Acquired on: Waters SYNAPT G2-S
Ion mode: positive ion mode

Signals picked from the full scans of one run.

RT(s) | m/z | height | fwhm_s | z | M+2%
203 | 178.148 | 2.0e3 | 14 | - | -
203 | 141.034 | 1.9e3 | 8 | - | -
203 | 307.285 | 1.9e3 | 9 | - | -
203 | 225.128 | 1.8e3 | 14 | - | -
203 | 214.131 | 1.8e3 | 14 | - | -
203 | 203.069 | 1.8e3 | 10 | - | -
203 | 319.249 | 1.7e3 | 11 | - | -
203 | 161.046 | 1.6e3 | 9 | - | -
206 | 225.167 | 1.1e4 | 8 | - | -
206 | 355.073 | 9.1e3 | 10 | 1 | -
206 | 441.334 | 5.4e3 | 8 | 1 | -
206 | 347.211 | 5.2e3 | 14 | - | -
206 | 321.265 | 3.8e3 | 8 | - | -
206 | 209.171 | 3.5e3 | 9 | - | -
206 | 273.241 | 3.3e3 | 15 | - | -
206 | 140.080 | 3.1e3 | 10 | - | -
206 | 231.078 | 3.1e3 | 8 | - | -
206 | 263.147 | 2.6e3 | 9 | - | -
206 | 280.183 | 2.6e3 | 8 | - | -
206 | 249.167 | 2.5e3 | 15 | - | -
206 | 275.148 | 2.4e3 | 15 | - | -
206 | 261.131 | 2.2e3 | 8 | - | -
206 | 261.205 | 2.1e3 | 13 | - | -
206 | 209.132 | 1.8e3 | 8 | - | -
206 | 360.352 | 1.8e3 | 9 | - | -
206 | 401.320 | 1.7e3 | 12 | - | -
206 | 317.198 | 1.7e3 | 14 | - | -
206 | 267.179 | 1.7e3 | 8 | - | -
217 | 299.186 | 1.3e4 | 14 | - | -
217 | 307.176 | 8.1e3 | 7 | - | -
217 | 277.163 | 7.9e3 | 13 | - | -
217 | 235.188 | 7.5e3 | 7 | - | -
217 | 235.150 | 6.8e3 | 10 | - | -
217 | 248.154 | 6.2e3 | 10 | - | -
217 | 351.063 | 5.3e3 | 13 | - | -
217 | 301.165 | 5.3e3 | 8 | - | -
217 | 347.211 | 4.8e3 | 12 | - | -
217 | 183.114 | 4.1e3 | 7 | - | -
217 | 231.155 | 4.0e3 | 14 | - | -
217 | 156.090 | 3.1e3 | 9 | - | -
